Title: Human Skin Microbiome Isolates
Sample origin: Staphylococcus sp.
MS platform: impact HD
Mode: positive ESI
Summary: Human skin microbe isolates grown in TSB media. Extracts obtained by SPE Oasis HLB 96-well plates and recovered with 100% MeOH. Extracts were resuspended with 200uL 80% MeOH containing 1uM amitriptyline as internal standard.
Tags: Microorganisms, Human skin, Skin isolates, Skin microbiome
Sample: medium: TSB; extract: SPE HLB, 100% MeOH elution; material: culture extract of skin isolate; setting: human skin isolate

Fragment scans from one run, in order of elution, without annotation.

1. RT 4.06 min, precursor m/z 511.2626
70.0357,487
84.0533,237
86.0691,205
110.0473,314
115.0626,227
120.0569,412
129.0790,730
136.0541,999
155.0606,236
169.1136,332
184.1871,361
197.1121,140
217.1187,247
226.1395,579
231.1100,229
233.1135,161
244.1521,165
245.1154,177
263.1248,888
266.1478,263
323.1978,140
389.2127,155

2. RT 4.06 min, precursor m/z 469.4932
70.0358,892
84.0172,239
84.0531,730
86.0686,226
102.0298,275
110.0470,488
115.0623,296
120.0573,731
129.0795,999
136.0542,769
166.0679,229
169.1148,501
181.0769,231
217.1161,369
226.1413,644
231.1101,446
248.1372,179
254.1369,221
263.1257,936
266.1483,461
326.1612,177
371.1992,177

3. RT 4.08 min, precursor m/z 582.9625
70.0360,326
86.0699,169
110.0464,232
120.0562,176
127.0635,89
129.0794,383
136.0531,119
155.0658,129
166.0666,113
169.1139,272
171.0590,131
183.1304,94
197.1109,189
209.0767,109
217.1181,84
226.1402,317
227.0862,101
263.1265,999
264.1281,152
266.1489,172
326.1627,109
526.2432,97

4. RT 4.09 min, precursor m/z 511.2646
70.0359,756
84.0534,218
102.0287,183
110.0453,329
116.0464,179
120.0571,449
129.0789,564
136.0538,719
166.0679,179
169.1146,449
183.1308,274
217.1168,385
226.1398,800
231.1094,420
244.1504,170
245.1138,239
261.1134,169
263.1254,999
264.1288,248
266.1491,244
365.2135,189
389.2106,200

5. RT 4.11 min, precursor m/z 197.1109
70.0357,383
72.0507,130
72.9099,64
91.0270,62
98.0335,474
98.9500,346
100.0508,79
110.0441,51
112.0021,70
116.9626,155
124.0881,298
124.9954,53
130.9784,50
132.9344,173
134.9758,104
141.1163,148
150.9473,76
153.0459,100
154.0533,999
155.0516,88
169.1113,180
197.1107,260

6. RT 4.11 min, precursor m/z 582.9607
70.0358,321
84.0535,115
86.0692,179
110.0469,306
115.0624,136
120.0560,121
127.0634,89
129.0797,333
136.0539,137
155.0618,132
166.0665,105
169.1138,319
171.0576,118
182.0984,117
197.1120,166
217.1169,104
226.1389,226
263.1259,999
264.1295,155
266.1480,166
326.1626,188
377.1867,90

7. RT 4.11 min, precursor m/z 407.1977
70.0360,73
84.0530,29
110.0460,89
120.0579,104
129.0798,107
136.0534,70
169.1152,25
183.1300,22
211.1272,35
217.1164,27
226.1402,30
227.0865,21
231.1110,30
263.0687,184
264.0700,31
281.0776,50
290.0926,24
308.1083,28
309.0764,52
351.1325,199
352.1374,25
407.1974,999

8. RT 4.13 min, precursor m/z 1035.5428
136.0529,58
198.2049,132
278.1005,67
354.2663,111
455.3201,89
542.3543,98
758.4343,59
965.4727,57
982.4964,108
983.4820,153
984.4789,65
990.5172,64
999.5251,204
1000.5098,316
1001.5001,267
1002.4980,126
1007.5535,56
1017.5350,437
1018.5219,598
1019.5231,333
1020.5266,105
1035.5416,999

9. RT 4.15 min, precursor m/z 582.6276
70.0358,390
86.0322,106
86.0695,106
110.0469,272
120.0579,113
129.0800,289
136.0544,176
155.0596,136
166.0680,199
169.1140,287
170.0396,168
197.1115,152
217.1176,129
226.1395,239
245.1121,110
263.1260,999
264.1287,155
265.1297,118
266.1463,168
326.1602,125
395.1974,104
558.0138,104

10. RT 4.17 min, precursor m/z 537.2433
70.0356,84
120.0567,61
129.0803,77
136.0527,72
169.1140,79
226.1396,90
263.1256,226
264.1308,55
389.1783,63
458.7203,51
506.2231,77
513.2291,52
515.2308,115
515.7307,93
519.2297,100
519.7264,78
522.2349,80
523.2435,74
528.2354,298
528.7354,250
529.2365,92
537.2418,999

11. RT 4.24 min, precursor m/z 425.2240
70.0354,46
84.0526,22
86.0684,21
98.9486,36
110.0473,38
112.9685,43
120.0568,38
129.0795,39
130.9788,223
148.9909,184
155.0612,25
167.0024,75
169.0800,29
246.1082,29
259.0799,121
259.1164,22
389.2047,22
393.9618,25
407.2113,61
408.2174,23
413.9687,27
425.2238,999

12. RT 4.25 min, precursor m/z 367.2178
85.0016,291
91.0284,144
110.0471,153
120.0569,285
129.0475,187
129.0797,167
130.0447,220
131.0629,244
143.0629,141
155.0633,162
157.0793,143
161.0766,273
169.0805,196
174.1101,165
175.0925,934
193.1023,304
197.1111,151
203.0885,251
221.1013,999
222.1081,217
268.1205,177
351.2096,257
